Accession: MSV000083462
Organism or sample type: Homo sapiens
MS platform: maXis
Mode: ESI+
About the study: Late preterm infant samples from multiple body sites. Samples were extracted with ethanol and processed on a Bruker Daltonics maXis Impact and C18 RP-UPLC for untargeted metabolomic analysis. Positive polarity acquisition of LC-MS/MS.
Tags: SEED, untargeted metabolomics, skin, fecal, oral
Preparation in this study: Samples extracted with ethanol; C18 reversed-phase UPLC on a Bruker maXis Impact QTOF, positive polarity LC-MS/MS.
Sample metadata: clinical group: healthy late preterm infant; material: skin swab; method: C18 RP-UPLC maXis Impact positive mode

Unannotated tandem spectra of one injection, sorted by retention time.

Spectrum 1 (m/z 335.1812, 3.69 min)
105.033 (67), 106.037 (5), 145.016 (8), 149.059 (18), 160.989 (10), 163.026 (17), 179.000 (21), 181.037 (12), 197.010 (33), 207.052 (14), 215.021 (54), 216.024 (5), 225.062 (8), 230.068 (100), 231.070 (5), 249.041 (6), 267.051 (33), 268.055 (4), 285.062 (46), 286.066 (6)

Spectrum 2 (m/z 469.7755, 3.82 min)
89.060 (41), 133.086 (42), 144.073 (32), 153.089 (9), 177.111 (30), 181.086 (10), 191.057 (9), 195.067 (9), 196.084 (9), 207.057 (13), 215.016 (11), 233.073 (39), 240.088 (9), 240.109 (13), 261.107 (32), 262.115 (20), 263.126 (19), 267.108 (10), 277.095 (15), 285.066 (10), 335.185 (9), 409.213 (12), 447.230 (22), 449.250 (18), 451.261 (17), 452.262 (9), 467.259 (100), 468.258 (27)

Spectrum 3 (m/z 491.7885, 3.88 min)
89.060 (100), 131.070 (23), 133.085 (82), 144.076 (45), 149.062 (24), 152.060 (23), 155.104 (34), 166.088 (24), 177.111 (77), 227.128 (24), 233.077 (67), 240.107 (26), 243.115 (26), 265.141 (61), 267.055 (42), 267.152 (47), 277.100 (39), 279.083 (24), 279.152 (38), 280.146 (40), 281.136 (40), 281.171 (47), 283.158 (36), 285.057 (40), 301.090 (55), 303.026 (25), 319.105 (24), 489.257 (51)

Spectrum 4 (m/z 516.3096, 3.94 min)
87.047 (8), 89.047 (8), 89.060 (42), 102.067 (14), 109.102 (11), 111.073 (6), 124.079 (16), 133.084 (45), 144.072 (7), 149.132 (7), 151.036 (6), 155.099 (10), 175.146 (11), 177.110 (26), 191.140 (15), 197.013 (7), 209.152 (10), 211.167 (7), 233.080 (15), 249.143 (8), 305.132 (100), 306.142 (20), 307.146 (7), 307.188 (8), 309.186 (9), 337.102 (6), 513.274 (19), 513.769 (27)

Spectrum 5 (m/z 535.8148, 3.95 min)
89.060 (78), 125.089 (12), 133.086 (100), 144.073 (50), 146.096 (15), 151.037 (17), 166.090 (18), 177.112 (91), 188.104 (18), 221.137 (40), 233.075 (31), 262.123 (20), 277.093 (17), 279.088 (12), 283.083 (13), 287.152 (11), 291.150 (11), 307.146 (19), 309.142 (16), 323.146 (24), 325.115 (18), 333.056 (12), 337.106 (23), 513.777 (12), 533.281 (29), 534.275 (12)

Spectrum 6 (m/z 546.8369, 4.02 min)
133.084 (8), 233.077 (18), 335.181 (6), 337.102 (100), 338.104 (18)

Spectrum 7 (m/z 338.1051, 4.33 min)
107.085 (6), 123.077 (6), 125.095 (5), 133.064 (5), 139.062 (5), 147.114 (7), 163.071 (5), 271.083 (6), 289.095 (5), 319.189 (5), 335.181 (49), 336.183 (100), 338.105 (16)

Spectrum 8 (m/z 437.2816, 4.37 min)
123.080 (3), 125.096 (4), 151.075 (4), 197.012 (4), 209.113 (3), 363.205 (4), 377.197 (5), 377.227 (8), 417.252 (5), 419.276 (7), 434.258 (5), 435.233 (68), 435.267 (52), 437.283 (100)

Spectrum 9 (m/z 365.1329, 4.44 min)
97.064 (14), 105.034 (20), 119.084 (12), 121.065 (16), 123.081 (12), 135.077 (17), 147.076 (17), 149.062 (14), 149.096 (14), 151.112 (12), 165.091 (15), 179.000 (14), 191.103 (11), 209.115 (24), 215.022 (32), 305.174 (19), 307.179 (17), 349.192 (18), 363.174 (41), 363.210 (75), 365.131 (100)

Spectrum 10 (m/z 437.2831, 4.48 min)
377.196 (2), 377.231 (3), 417.234 (4), 419.274 (6), 420.278 (2), 434.251 (4), 435.234 (43), 435.265 (35), 437.284 (100)

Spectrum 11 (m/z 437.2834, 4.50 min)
105.032 (12), 125.096 (4), 149.097 (5), 163.075 (5), 179.101 (4), 197.010 (5), 197.080 (5), 258.096 (4), 311.051 (4), 417.258 (8), 419.275 (14), 420.281 (5), 435.162 (5), 435.236 (75), 435.268 (91), 437.281 (100)

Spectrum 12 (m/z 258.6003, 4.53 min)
95.049 (4), 105.033 (100), 106.036 (11), 160.990 (8), 163.074 (37), 164.077 (6), 179.000 (18), 197.010 (31), 215.021 (47), 216.024 (4)

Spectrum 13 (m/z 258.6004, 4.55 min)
95.048 (5), 105.033 (100), 106.036 (9), 160.989 (6), 163.074 (47), 164.077 (8), 178.998 (15), 197.010 (25), 215.020 (27)

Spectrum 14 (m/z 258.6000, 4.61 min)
105.033 (100), 106.036 (12), 160.989 (17), 163.074 (40), 164.077 (6), 179.000 (35), 197.010 (63), 198.013 (5), 215.020 (82), 216.023 (7), 233.030 (6)

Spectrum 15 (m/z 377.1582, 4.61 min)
105.032 (20), 145.068 (9), 160.989 (8), 179.000 (21), 191.056 (10), 197.010 (41), 197.081 (18), 206.086 (9), 209.066 (11), 215.020 (63), 255.050 (5), 258.098 (100), 259.102 (6), 277.072 (8), 295.082 (50), 296.085 (5), 313.091 (27)

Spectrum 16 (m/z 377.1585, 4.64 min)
105.032 (26), 123.040 (6), 145.064 (8), 147.113 (5), 149.058 (11), 153.090 (5), 160.992 (5), 163.074 (7), 173.047 (4), 178.999 (23), 191.055 (10), 197.011 (34), 197.080 (21), 206.085 (14), 209.069 (9), 215.020 (75), 216.025 (8), 229.076 (4), 258.100 (100), 277.075 (12), 295.084 (46), 296.089 (5), 313.090 (17), 375.176 (6), 375.208 (7)

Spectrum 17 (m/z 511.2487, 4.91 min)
107.086 (7), 109.061 (5), 127.076 (7), 135.078 (4), 137.097 (8), 141.090 (5), 145.103 (4), 149.058 (7), 149.090 (7), 151.110 (5), 153.089 (5), 163.111 (6), 205.119 (5), 225.107 (6), 237.097 (4), 249.106 (7), 261.106 (9), 267.047 (5), 267.116 (17), 285.061 (5), 301.177 (5), 323.143 (7), 435.272 (5), 508.291 (9), 509.269 (22), 509.307 (19), 511.246 (100)

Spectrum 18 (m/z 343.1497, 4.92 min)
105.033 (100), 106.039 (10), 109.064 (6), 111.079 (6), 121.100 (6), 123.080 (6), 131.085 (11), 137.058 (5), 139.074 (7), 139.110 (10), 147.114 (7), 150.098 (5), 153.093 (7), 155.105 (6), 156.080 (28), 157.084 (11), 163.074 (97), 164.075 (7), 167.107 (10), 181.124 (6), 193.121 (9), 204.042 (7), 209.117 (5), 211.128 (8), 245.066 (8), 249.143 (11), 259.086 (6), 285.099 (8)

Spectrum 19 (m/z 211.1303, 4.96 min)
91.054 (6), 95.049 (19), 95.085 (6), 105.033 (100), 106.034 (4), 149.059 (42), 150.062 (7)

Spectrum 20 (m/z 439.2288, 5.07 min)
107.084 (9), 109.063 (12), 123.079 (8), 133.102 (6), 135.115 (6), 143.085 (6), 149.063 (10), 149.097 (5), 153.087 (7), 163.111 (7), 233.074 (12), 249.145 (15), 436.268 (100), 437.214 (16), 437.275 (37), 439.231 (43)

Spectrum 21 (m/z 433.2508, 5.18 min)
97.099 (8), 107.083 (6), 109.100 (13), 121.101 (4), 125.056 (5), 125.095 (20), 137.095 (4), 145.099 (5), 155.100 (7), 165.125 (7), 171.101 (6), 177.087 (4), 189.121 (8), 207.101 (4), 221.148 (7), 227.126 (21), 229.138 (9), 230.149 (4), 245.137 (9), 285.063 (4), 319.185 (22), 320.185 (6), 335.179 (6), 377.226 (6), 377.266 (6), 430.235 (4), 431.235 (27), 433.253 (100)

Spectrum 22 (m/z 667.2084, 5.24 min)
95.049 (5), 143.074 (5), 169.100 (7), 227.139 (18), 228.137 (5), 287.159 (11), 288.164 (5), 335.176 (14), 335.214 (11), 337.100 (100), 337.195 (8), 337.227 (4), 338.105 (20), 351.207 (5), 353.095 (92), 353.188 (8), 353.224 (5), 354.098 (32), 429.182 (9), 489.207 (11), 549.225 (14), 550.234 (6), 609.245 (40), 610.250 (9), 622.021 (6), 665.324 (5), 665.388 (6), 665.425 (7)

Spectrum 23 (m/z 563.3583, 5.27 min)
125.091 (4), 153.088 (2), 165.088 (2), 167.100 (2), 189.111 (2), 191.101 (2), 213.111 (4), 227.128 (4), 233.115 (2), 245.134 (2), 249.107 (2), 251.122 (2), 261.104 (4), 265.138 (2), 267.149 (3), 323.177 (3), 337.101 (2), 353.095 (3), 355.174 (2), 415.229 (4), 421.251 (2), 447.263 (4), 449.285 (2), 505.305 (3), 560.325 (5), 561.229 (2), 561.333 (31), 563.363 (100)

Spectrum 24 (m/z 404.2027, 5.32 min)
91.054 (6), 93.069 (18), 99.044 (4), 105.068 (100), 106.071 (11), 111.043 (7), 119.049 (6), 121.064 (88), 122.066 (10), 129.053 (12), 147.064 (8)

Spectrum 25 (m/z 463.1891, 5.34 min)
109.101 (4), 125.093 (2), 135.116 (3), 149.090 (3), 151.109 (2), 153.088 (2), 227.127 (2), 233.079 (2), 245.136 (3), 251.125 (2), 255.157 (2), 263.081 (2), 347.107 (17), 348.106 (4), 443.263 (2), 461.249 (9), 461.282 (9), 463.188 (100)

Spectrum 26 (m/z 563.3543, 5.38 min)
125.095 (4), 145.100 (3), 189.112 (4), 227.124 (6), 245.133 (4), 251.121 (4), 261.103 (3), 269.132 (5), 277.174 (3), 315.189 (3), 319.146 (3), 319.181 (17), 321.199 (5), 323.180 (3), 337.103 (4), 349.200 (3), 421.249 (4), 423.268 (3), 445.249 (6), 447.267 (10), 448.268 (4), 503.291 (3), 505.314 (7), 543.303 (3), 560.293 (3), 560.326 (5), 561.334 (57), 563.351 (100)

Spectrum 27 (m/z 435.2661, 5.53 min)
135.079 (5), 141.092 (5), 149.053 (6), 153.086 (6), 159.114 (5), 177.127 (5), 179.105 (7), 191.109 (5), 195.104 (7), 279.114 (5), 417.247 (7), 433.251 (100), 435.268 (98)

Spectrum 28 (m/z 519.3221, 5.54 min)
107.087 (5), 121.101 (4), 125.095 (7), 149.094 (8), 150.062 (4), 153.091 (4), 163.111 (8), 189.121 (4), 227.128 (6), 261.106 (19), 267.157 (5), 279.152 (27), 280.158 (6), 307.091 (14), 309.217 (6), 373.219 (4), 401.236 (5), 516.294 (10), 517.306 (65), 519.322 (100)

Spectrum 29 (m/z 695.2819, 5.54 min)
149.064 (6), 195.112 (6), 253.156 (10), 254.161 (9), 335.161 (7), 337.106 (7), 351.209 (14), 365.131 (17), 369.188 (7), 375.184 (7), 379.204 (12), 381.220 (6), 383.152 (10), 383.199 (11), 385.180 (6), 397.192 (7), 409.159 (20), 455.198 (9), 515.233 (7), 575.241 (15), 576.246 (8), 635.260 (42), 636.259 (14), 692.358 (7), 692.424 (6), 693.314 (10), 693.381 (20), 695.279 (100)

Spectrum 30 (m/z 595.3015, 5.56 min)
125.093 (5), 209.078 (15), 227.127 (7), 245.132 (5), 247.134 (5), 261.104 (4), 277.180 (4), 279.152 (17), 335.182 (4), 337.102 (20), 338.106 (4), 351.182 (4), 359.153 (4), 369.188 (5), 377.189 (7), 379.202 (4), 407.048 (6), 407.199 (13), 409.214 (9), 410.216 (5), 435.189 (5), 436.201 (5), 437.216 (4), 451.226 (5), 592.330 (5), 592.405 (12), 593.325 (50), 595.305 (100)

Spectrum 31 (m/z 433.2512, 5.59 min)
119.045 (6), 123.115 (5), 149.061 (8), 215.025 (5), 335.183 (6), 431.234 (46), 433.251 (100)

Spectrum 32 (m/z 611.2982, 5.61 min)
125.095 (2), 149.062 (1), 153.090 (1), 171.101 (1), 189.110 (1), 197.076 (3), 211.092 (6), 213.109 (1), 227.125 (3), 228.129 (2), 229.132 (1), 261.105 (1), 337.100 (2), 365.127 (1), 367.205 (1), 401.212 (2), 402.216 (1), 415.231 (1), 423.194 (17), 424.198 (4), 425.212 (1), 437.125 (1), 437.210 (9), 438.211 (2), 608.315 (1), 608.369 (1), 609.298 (3), 611.296 (100)

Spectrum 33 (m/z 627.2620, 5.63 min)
213.110 (17), 227.124 (35), 229.135 (6), 245.066 (6), 249.060 (13), 263.078 (17), 301.090 (8), 319.103 (5), 337.103 (5), 383.129 (5), 401.145 (6), 415.159 (5), 439.160 (47), 440.162 (8), 453.175 (23), 454.176 (5), 457.171 (43), 458.168 (8), 471.187 (16), 472.189 (4), 542.009 (14), 560.017 (5), 624.027 (89), 624.341 (4), 625.026 (21), 625.243 (4), 625.314 (20), 627.260 (100)

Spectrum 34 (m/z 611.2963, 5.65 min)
125.095 (2), 149.056 (2), 153.091 (2), 155.106 (2), 165.094 (2), 189.110 (2), 209.113 (2), 211.092 (7), 213.108 (2), 227.125 (8), 228.130 (2), 249.143 (2), 267.153 (2), 337.102 (2), 367.169 (2), 367.202 (2), 401.229 (2), 409.214 (2), 423.193 (14), 424.195 (6), 425.195 (2), 437.210 (8), 438.205 (2), 455.192 (2), 608.327 (3), 608.377 (2), 609.321 (9), 611.298 (100)

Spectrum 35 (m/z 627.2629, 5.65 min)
121.100 (4), 125.094 (5), 149.058 (4), 213.107 (8), 227.125 (25), 245.068 (5), 245.141 (5), 263.080 (7), 337.097 (9), 425.160 (6), 439.159 (28), 453.172 (10), 457.169 (23), 505.198 (4), 541.999 (7), 623.029 (4), 624.030 (100), 624.298 (21), 625.037 (18), 625.242 (7), 625.309 (24), 627.260 (37)

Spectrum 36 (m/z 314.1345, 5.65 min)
105.033 (34), 149.058 (100), 150.061 (10)

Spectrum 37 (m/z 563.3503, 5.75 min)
125.094 (4), 143.106 (7), 189.112 (9), 205.122 (5), 213.107 (4), 227.128 (11), 233.076 (4), 261.104 (5), 279.153 (5), 335.179 (5), 337.097 (8), 347.218 (7), 353.206 (5), 355.209 (4), 361.199 (4), 363.203 (4), 369.189 (4), 371.204 (6), 405.225 (5), 419.238 (5), 445.250 (6), 447.264 (7), 503.300 (10), 505.312 (9), 543.299 (6), 560.345 (7), 561.332 (84), 563.350 (100)

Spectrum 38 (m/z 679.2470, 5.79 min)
184.070 (7), 227.124 (11), 335.214 (6), 337.101 (50), 337.234 (7), 338.104 (8), 365.131 (100), 366.134 (21), 379.210 (4), 437.199 (5), 453.170 (4), 471.251 (6), 493.234 (8), 641.278 (6), 677.316 (5), 677.389 (10)

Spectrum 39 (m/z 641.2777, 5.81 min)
125.095 (4), 189.113 (4), 227.125 (45), 228.130 (8), 245.067 (10), 263.076 (20), 301.095 (8), 337.100 (6), 397.146 (4), 415.157 (10), 453.173 (84), 454.176 (20), 455.184 (3), 471.186 (40), 472.189 (8), 638.359 (4), 639.328 (10), 641.278 (100)

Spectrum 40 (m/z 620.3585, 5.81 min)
125.094 (5), 171.100 (6), 189.110 (9), 227.125 (30), 228.128 (4), 289.939 (4), 291.936 (4), 331.950 (7), 351.955 (8), 353.952 (5), 393.967 (17), 397.216 (19), 398.221 (5), 413.973 (14), 415.228 (22), 415.968 (13), 416.231 (7), 437.210 (11), 455.980 (16), 457.976 (6), 475.988 (21), 477.983 (37), 539.999 (100), 541.001 (10), 558.011 (33), 567.311 (6), 585.320 (6)

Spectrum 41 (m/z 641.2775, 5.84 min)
125.097 (6), 153.090 (6), 167.108 (4), 189.111 (6), 209.111 (6), 227.125 (65), 228.126 (7), 245.068 (10), 263.078 (19), 291.177 (4), 301.094 (9), 331.174 (5), 335.213 (6), 337.100 (5), 351.209 (4), 397.145 (6), 415.161 (13), 435.223 (4), 453.175 (84), 454.177 (14), 455.174 (4), 457.171 (4), 471.183 (35), 472.187 (7), 638.320 (5), 638.363 (7), 639.327 (31), 641.278 (100)

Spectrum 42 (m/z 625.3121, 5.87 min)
477.984 (5), 540.000 (12), 558.010 (4), 622.022 (100), 623.025 (27), 625.312 (5)

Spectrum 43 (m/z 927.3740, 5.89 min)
119.082 (1), 305.184 (2), 365.208 (2), 425.227 (3), 426.230 (2), 485.250 (2), 486.244 (1), 613.283 (1), 627.269 (1), 641.275 (1), 687.293 (2), 747.312 (2), 748.319 (1), 807.333 (6), 808.345 (3), 809.341 (1), 867.352 (21), 868.356 (10), 869.355 (3), 925.454 (1), 925.517 (1), 927.372 (100)

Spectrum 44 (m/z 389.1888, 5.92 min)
93.069 (7), 105.027 (5), 109.101 (8), 119.049 (23), 197.012 (5), 317.162 (5), 387.178 (10), 387.253 (7), 389.188 (100)

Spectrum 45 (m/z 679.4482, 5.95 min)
227.126 (5), 335.216 (5), 337.100 (64), 338.104 (10), 363.210 (4), 365.132 (100), 365.192 (6), 365.225 (11), 366.134 (23), 367.140 (7), 367.206 (12), 677.332 (4), 679.452 (44)

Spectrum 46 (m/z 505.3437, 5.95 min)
95.086 (8), 105.033 (7), 107.087 (7), 119.086 (8), 131.085 (5), 133.103 (5), 139.073 (5), 145.099 (5), 149.058 (15), 149.093 (5), 153.088 (6), 248.147 (5), 315.151 (5), 333.194 (4), 334.091 (13), 335.214 (4), 348.107 (6), 371.073 (5), 443.343 (5), 475.101 (7), 487.334 (9), 493.111 (6), 502.330 (5), 503.294 (51), 503.332 (100), 505.343 (60)

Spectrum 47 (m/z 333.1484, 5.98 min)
105.033 (29), 149.058 (100), 150.061 (11), 197.010 (4), 215.020 (6)

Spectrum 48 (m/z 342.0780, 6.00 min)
95.048 (7), 105.033 (100), 106.036 (7), 149.058 (77), 150.061 (7), 150.981 (20), 163.073 (7), 168.992 (9), 176.998 (5), 194.973 (6), 195.007 (13), 212.982 (21), 220.987 (4), 230.992 (6), 238.997 (21), 265.011 (7), 283.022 (21)

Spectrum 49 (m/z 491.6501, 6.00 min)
105.033 (31), 149.058 (55), 150.061 (6), 197.010 (7), 215.020 (9), 267.051 (6), 285.061 (8), 334.092 (100), 335.095 (12), 371.076 (13), 389.087 (9), 475.102 (30), 476.105 (9)

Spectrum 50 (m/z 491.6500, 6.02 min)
105.033 (33), 149.058 (56), 150.061 (6), 178.999 (4), 197.010 (6), 215.020 (11), 267.050 (6), 285.061 (9), 334.092 (100), 335.095 (12), 371.076 (13), 389.085 (9), 475.101 (29), 476.104 (9)

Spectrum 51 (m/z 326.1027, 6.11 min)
95.083 (5), 105.033 (86), 106.037 (8), 149.057 (100), 150.061 (7), 151.070 (5), 181.035 (5), 197.015 (7), 199.043 (10), 207.046 (4), 225.059 (11), 251.072 (6), 303.069 (5)
